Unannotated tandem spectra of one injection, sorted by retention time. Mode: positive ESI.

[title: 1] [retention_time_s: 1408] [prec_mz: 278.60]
#Mass	abundance (%)
278.81	16
260.76	15
250.75	5
245.36	7
243.16	6
236.35	4
233.81	4
232.21	4
228.76	6
204.53	100
203.70	22
200.62	7
179.31	3
166.57	30
163.00	4
148.89	13
144.60	3
114.35	4
$$$$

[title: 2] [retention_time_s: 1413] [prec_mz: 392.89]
#Mass	abundance (%)
374.86	3
280.80	5
279.68	100
278.74	46
277.98	4
262.67	3
261.41	56
260.44	21
259.28	5
197.74	3
168.82	5
167.73	21
166.66	39
150.96	7
149.88	42
148.84	85
113.57	2
112.46	7
$$$$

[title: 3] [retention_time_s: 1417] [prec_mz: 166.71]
#Mass	abundance (%)
166.80	100
163.93	6
153.62	3
152.66	2
151.92	3
148.80	37
147.92	7
138.70	6
134.25	9
124.79	4
120.70	8
119.67	5
110.59	2
106.93	1
104.96	9
58.61	2
$$$$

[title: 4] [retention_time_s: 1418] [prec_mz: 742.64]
#Mass	abundance (%)
742.27	100
727.27	32
662.08	9
583.94	5
575.96	12
527.33	21
440.12	15
$$$$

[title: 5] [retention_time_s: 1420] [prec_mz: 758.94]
#Mass	abundance (%)
758.82	5
740.75	9
740.14	4
534.08	4
503.71	31
502.70	100
429.76	18
428.78	46
414.64	6
359.45	5
358.52	11
354.83	7
342.42	5
312.50	12
299.56	22
298.45	97
282.03	8
280.83	20
$$$$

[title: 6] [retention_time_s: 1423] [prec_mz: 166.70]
#Mass	abundance (%)
166.83	100
152.49	8
149.46	7
148.73	73
138.52	2
136.86	2
134.60	15
124.75	4
120.53	11
104.60	3
96.79	9
84.74	4
$$$$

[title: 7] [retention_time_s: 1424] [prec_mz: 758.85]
#Mass	abundance (%)
740.58	13
503.71	18
502.68	100
429.78	20
428.73	55
414.78	5
386.42	4
358.38	26
354.75	5
312.44	13
299.60	12
298.52	90
297.78	9
284.76	4
282.58	7
281.91	4
280.92	12
265.43	4
$$$$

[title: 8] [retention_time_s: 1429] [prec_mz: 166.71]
#Mass	abundance (%)
166.78	100
152.53	7
148.76	33
138.56	11
134.75	3
124.71	8
120.98	5
119.94	10
110.71	10
108.82	6
106.69	4
96.31	2
84.91	3
70.57	2
$$$$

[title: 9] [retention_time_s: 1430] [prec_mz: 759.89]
#Mass	abundance (%)
504.75	44
503.74	77
502.70	41
430.74	18
429.77	29
428.79	21
415.40	8
360.34	13
359.30	10
358.34	21
312.48	8
300.52	24
299.58	62
298.50	100
297.77	11
282.70	15
280.76	17
266.84	12
$$$$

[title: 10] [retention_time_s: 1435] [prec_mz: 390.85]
#Mass	abundance (%)
358.96	1
278.61	93
260.42	26
259.56	5
180.65	4
166.65	54
162.96	4
148.85	100
112.58	6
111.89	2
$$$$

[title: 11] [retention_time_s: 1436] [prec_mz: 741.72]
#Mass	abundance (%)
742.10	36
725.11	43
724.19	14
719.97	100
641.03	31
637.75	38
609.98	14
597.43	52
581.75	64
495.97	45
425.91	45
$$$$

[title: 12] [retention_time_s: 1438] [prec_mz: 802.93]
#Mass	abundance (%)
803.19	100
785.21	13
663.88	10
641.67	4
503.81	57
396.60	28
$$$$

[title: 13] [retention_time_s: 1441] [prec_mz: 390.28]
#Mass	abundance (%)
388.65	21
345.72	7
278.67	42
260.25	15
180.69	18
166.59	13
162.90	4
149.32	34
148.71	100
$$$$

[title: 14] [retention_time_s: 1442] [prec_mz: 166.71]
#Mass	abundance (%)
166.85	100
162.80	4
152.45	4
149.57	4
148.69	26
147.81	4
138.80	7
134.70	17
124.63	6
120.78	8
119.78	40
110.83	3
$$$$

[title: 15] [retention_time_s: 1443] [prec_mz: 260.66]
#Mass	abundance (%)
260.86	100
243.55	13
242.57	32
232.77	3
230.90	10
225.77	3
224.64	4
217.01	3
214.71	6
213.34	6
196.81	7
185.72	3
182.79	15
160.86	3
146.75	4
138.02	6
135.89	18
112.32	3
$$$$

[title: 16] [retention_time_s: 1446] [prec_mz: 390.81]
#Mass	abundance (%)
278.60	80
260.25	24
258.50	1
180.62	4
166.63	55
163.04	1
148.85	100
112.59	4
$$$$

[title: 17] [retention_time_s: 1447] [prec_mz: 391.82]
#Mass	abundance (%)
279.61	2
278.63	100
260.37	43
259.51	2
258.86	2
180.61	2
166.67	36
162.87	1
148.88	66
148.25	2
112.65	6
111.65	1
$$$$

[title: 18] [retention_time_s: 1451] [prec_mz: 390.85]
#Mass	abundance (%)
333.47	1
278.65	65
277.90	3
276.27	1
260.40	22
259.30	3
180.49	4
166.64	52
166.03	2
162.88	6
148.86	100
112.61	5
111.89	2
$$$$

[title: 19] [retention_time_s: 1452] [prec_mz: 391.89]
#Mass	abundance (%)
279.70	5
278.64	100
277.58	3
276.33	1
261.34	1
260.37	51
259.44	3
258.78	4
180.60	3
167.73	2
166.65	30
165.95	1
164.93	1
162.90	3
149.78	2
148.86	86
112.69	3
112.07	3
$$$$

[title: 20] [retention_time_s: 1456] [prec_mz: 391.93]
#Mass	abundance (%)
390.03	1
279.63	5
278.66	100
277.92	10
261.51	2
260.32	64
258.78	3
257.80	4
180.49	2
167.75	1
166.60	26
162.85	1
150.00	2
148.88	74
120.93	1
112.43	5
111.14	1
$$$$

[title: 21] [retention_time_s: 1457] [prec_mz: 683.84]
#Mass	abundance (%)
683.73	14
670.60	1
650.96	1
460.53	4
448.31	1
446.11	3
428.72	100
427.94	2
389.99	1
386.62	2
385.99	2
372.67	3
358.45	31
357.36	2
354.61	11
298.61	2
294.42	2
284.48	3
$$$$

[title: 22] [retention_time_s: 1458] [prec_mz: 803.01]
#Mass	abundance (%)
784.40	100
766.46	11
765.02	22
756.17	5
738.95	13
719.43	8
689.78	21
620.09	36
576.23	44
569.18	42
540.81	21
428.85	10
412.63	35
$$$$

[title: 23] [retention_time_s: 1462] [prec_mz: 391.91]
#Mass	abundance (%)
279.68	3
278.65	100
277.59	3
260.34	53
259.18	4
257.65	2
255.61	1
180.59	3
166.65	28
162.82	2
149.83	2
148.86	64
112.53	5
$$$$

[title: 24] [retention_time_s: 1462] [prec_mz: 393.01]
#Mass	abundance (%)
314.24	5
280.74	16
279.70	100
278.73	60
262.51	5
261.51	43
260.61	46
259.84	4
259.13	6
257.94	3
168.58	14
167.63	15
166.66	29
150.82	10
149.82	53
148.83	83
113.52	6
112.58	11
$$$$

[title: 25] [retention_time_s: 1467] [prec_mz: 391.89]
#Mass	abundance (%)
279.63	3
278.64	100
277.68	2
260.58	22
259.96	28
180.51	4
167.69	1
166.64	32
166.02	1
162.84	2
149.82	2
148.85	64
112.40	5
$$$$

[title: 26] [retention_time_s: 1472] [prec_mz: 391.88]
#Mass	abundance (%)
279.68	2
278.62	100
277.67	2
261.63	1
260.43	51
259.66	10
258.89	4
257.85	2
256.47	1
180.72	2
166.67	28
149.70	2
148.86	67
112.52	5
111.54	2
$$$$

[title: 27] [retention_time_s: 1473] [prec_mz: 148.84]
#Mass	abundance (%)
148.83	100
138.73	3
134.11	10
131.84	2
131.17	1
122.59	4
120.57	3
116.49	12
104.81	2
72.72	2
$$$$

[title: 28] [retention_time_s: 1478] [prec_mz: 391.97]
#Mass	abundance (%)
279.60	3
278.63	100
277.94	1
277.28	2
260.39	51
259.41	12
258.16	2
257.23	1
180.63	3
167.88	1
166.63	32
162.71	1
149.70	4
148.85	68
112.54	5
111.45	1
$$$$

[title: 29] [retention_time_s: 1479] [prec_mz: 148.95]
#Mass	abundance (%)
148.82	100
130.69	5
116.40	12
115.56	2
106.75	3
104.80	9
88.84	4
$$$$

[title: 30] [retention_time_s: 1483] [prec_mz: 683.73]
#Mass	abundance (%)
683.76	2
647.22	5
460.51	7
446.47	5
428.78	100
390.13	3
386.14	6
372.29	13
370.86	3
358.44	42
354.74	18
340.58	3
298.56	3
284.29	2
282.40	3
266.91	4
252.18	3
238.10	2
$$$$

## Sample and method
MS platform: LCQ Advantage
Treatment: taurolithocholic acid (TLCA)
Run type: medium control
Study: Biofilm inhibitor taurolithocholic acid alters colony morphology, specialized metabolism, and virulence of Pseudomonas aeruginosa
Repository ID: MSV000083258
